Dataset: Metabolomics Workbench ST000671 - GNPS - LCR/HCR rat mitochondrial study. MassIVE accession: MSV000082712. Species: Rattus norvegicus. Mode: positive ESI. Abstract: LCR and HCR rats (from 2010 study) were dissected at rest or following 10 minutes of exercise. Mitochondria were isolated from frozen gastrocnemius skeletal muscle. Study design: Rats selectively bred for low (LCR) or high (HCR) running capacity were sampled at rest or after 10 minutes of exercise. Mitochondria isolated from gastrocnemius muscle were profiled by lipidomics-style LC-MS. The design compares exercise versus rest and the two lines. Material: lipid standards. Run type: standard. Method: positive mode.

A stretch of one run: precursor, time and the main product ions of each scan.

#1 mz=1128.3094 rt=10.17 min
peak_mz	norm. int.
207.032	12
221.086	63
281.054	50
341.024	25
355.071	102
429.094	132
503.105	40
891.258	5
1111.259	12
1128.323	999

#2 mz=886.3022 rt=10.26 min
peak_mz	norm. int.
580.834	68
581.810	29
581.828	85
581.849	228
612.884	23
613.866	47
613.899	170
613.918	35
614.895	94
886.296	999

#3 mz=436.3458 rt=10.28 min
peak_mz	norm. int.
88.113	154
89.116	26
263.054	133
271.976	586
315.970	364
375.992	159
391.281	108
436.343	999

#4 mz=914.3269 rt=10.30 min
peak_mz	norm. int.
608.859	44
609.865	269
610.874	168
611.874	114
612.879	72
613.893	95
614.899	15
914.324	999

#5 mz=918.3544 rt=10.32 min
peak_mz	norm. int.
612.886	99
613.891	973
614.896	85
918.351	999

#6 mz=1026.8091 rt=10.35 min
peak_mz	norm. int.
281.054	722
355.076	999
356.061	63
371.097	830
371.107	128
429.098	206
445.120	210
551.294	389
924.309	202

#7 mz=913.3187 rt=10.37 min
peak_mz	norm. int.
606.856	8
607.855	29
608.858	201
609.866	210
610.870	166
611.878	103
612.881	80
613.887	45
910.397	10
913.315	999

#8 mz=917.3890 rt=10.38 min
peak_mz	norm. int.
611.879	83
612.885	999
613.892	567
614.895	46

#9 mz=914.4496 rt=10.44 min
peak_mz	norm. int.
608.859	87
609.867	861
610.874	999
611.880	735
612.885	422
613.892	174

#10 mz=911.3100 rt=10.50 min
peak_mz	norm. int.
312.947	7
605.819	8
605.845	31
606.850	144
607.856	217
608.860	182
609.865	151
610.872	106
611.877	109
612.875	23
612.903	12
612.916	8
613.861	13
613.915	8
818.513	9
911.310	999

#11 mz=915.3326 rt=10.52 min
peak_mz	norm. int.
609.866	35
610.874	257
611.880	271
612.888	185
613.884	62
614.898	15
915.334	999

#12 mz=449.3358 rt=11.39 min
peak_mz	norm. int.
59.064	198
350.337	9
449.338	999

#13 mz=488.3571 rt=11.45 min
peak_mz	norm. int.
88.112	46
102.129	50
350.061	127
350.074	197
471.326	54
471.370	81
488.361	999

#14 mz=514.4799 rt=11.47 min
peak_mz	norm. int.
74.098	53
88.115	894
100.113	184
413.266	999

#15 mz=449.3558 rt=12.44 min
peak_mz	norm. int.
59.063	999
59.084	33

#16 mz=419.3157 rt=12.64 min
peak_mz	norm. int.
88.113	17
89.116	85
198.966	102
232.987	83
275.158	90
298.935	234
314.958	32
314.977	192
340.947	133
358.890	205
401.002	36
419.315	999

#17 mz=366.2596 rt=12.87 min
peak_mz	norm. int.
88.114	469
201.047	44
279.093	999
366.262	159

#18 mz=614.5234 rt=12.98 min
peak_mz	norm. int.
100.111	81
281.015	162
579.532	39
614.516	999

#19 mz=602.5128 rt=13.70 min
peak_mz	norm. int.
88.113	999
212.118	603
417.256	966

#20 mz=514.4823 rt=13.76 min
peak_mz	norm. int.
88.113	689
413.268	895
514.483	999

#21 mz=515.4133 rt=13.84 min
peak_mz	norm. int.
88.110	49
102.128	315
143.019	62
329.215	708
455.221	999

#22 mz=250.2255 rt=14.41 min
peak_mz	norm. int.
124.087	38
166.135	154
208.181	172
250.228	999

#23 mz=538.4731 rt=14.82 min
peak_mz	norm. int.
88.112	584
283.048	322
538.468	999

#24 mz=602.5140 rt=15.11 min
peak_mz	norm. int.
88.113	370
212.121	167
417.267	208
602.520	999

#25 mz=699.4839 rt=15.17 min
peak_mz	norm. int.
579.537	863
601.509	999

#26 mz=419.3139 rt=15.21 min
peak_mz	norm. int.
88.113	40
232.969	162
314.959	113
314.978	226
340.949	352
358.946	502
358.983	40
358.997	121
419.309	999

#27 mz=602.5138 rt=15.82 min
peak_mz	norm. int.
88.113	999
212.118	310

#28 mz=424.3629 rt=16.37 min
peak_mz	norm. int.
239.146	417
407.328	304
424.362	999

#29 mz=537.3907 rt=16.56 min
peak_mz	norm. int.
282.052	50
504.104	10
537.396	999

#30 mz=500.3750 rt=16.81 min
peak_mz	norm. int.
102.128	132
357.155	165
374.970	127
415.271	178
439.998	137
483.357	240
500.373	999

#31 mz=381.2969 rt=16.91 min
peak_mz	norm. int.
260.961	683
320.935	80
320.954	40
381.300	999

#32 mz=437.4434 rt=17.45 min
peak_mz	norm. int.
88.112	536
256.962	999
377.195	471
437.448	579

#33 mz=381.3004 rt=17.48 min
peak_mz	norm. int.
88.110	34
135.001	169
214.958	160
238.930	84
254.151	232
260.957	999
280.200	244
299.006	126
320.927	391
320.947	98
321.021	652
362.991	277
363.288	208

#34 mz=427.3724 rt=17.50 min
peak_mz	norm. int.
88.111	38
180.979	54
184.038	384
185.113	606
235.005	186
237.109	62
262.981	657
306.916	142
323.033	327
334.065	148
334.086	999
344.970	150
344.982	902
366.989	465
427.372	335

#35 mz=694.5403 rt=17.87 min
peak_mz	norm. int.
407.257	101
579.538	999
694.537	327

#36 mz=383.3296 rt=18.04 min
peak_mz	norm. int.
112.926	41
130.932	178
158.900	41
159.038	33
165.043	33
172.941	85
172.979	187
174.939	34
200.938	37
200.974	46
201.009	37
202.954	64
202.972	138
216.967	95
218.908	57
218.947	292
219.021	77
234.980	45
256.972	176
260.962	146
262.905	63
262.943	105
262.971	42
263.027	94
296.220	33
322.990	999
339.014	167
383.331	810

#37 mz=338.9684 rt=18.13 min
peak_mz	norm. int.
158.997	198
218.948	47
219.060	140
256.965	441
338.971	999

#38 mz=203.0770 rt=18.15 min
peak_mz	norm. int.
82.999	477
101.007	589
143.056	999
186.117	34

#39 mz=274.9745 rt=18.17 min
peak_mz	norm. int.
154.970	82
154.987	136
198.970	309
215.040	160
234.061	33
256.965	999
257.011	280

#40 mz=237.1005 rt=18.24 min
peak_mz	norm. int.
88.115	109
98.979	807
158.996	536
159.034	999
219.089	600

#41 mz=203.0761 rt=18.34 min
peak_mz	norm. int.
82.999	438
101.009	712
143.055	999
203.079	108

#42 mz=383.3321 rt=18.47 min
peak_mz	norm. int.
112.923	42
130.933	281
158.922	58
158.958	33
170.964	34
172.980	241
174.923	61
180.976	114
190.996	36
198.961	46
202.969	47
214.950	38
216.970	67
218.948	276
234.973	40
236.928	81
240.986	102
256.966	309
256.999	147
260.991	53
262.903	32
262.933	32
278.973	87
279.007	44
322.993	999
323.018	35
339.003	145
339.012	187
383.333	819
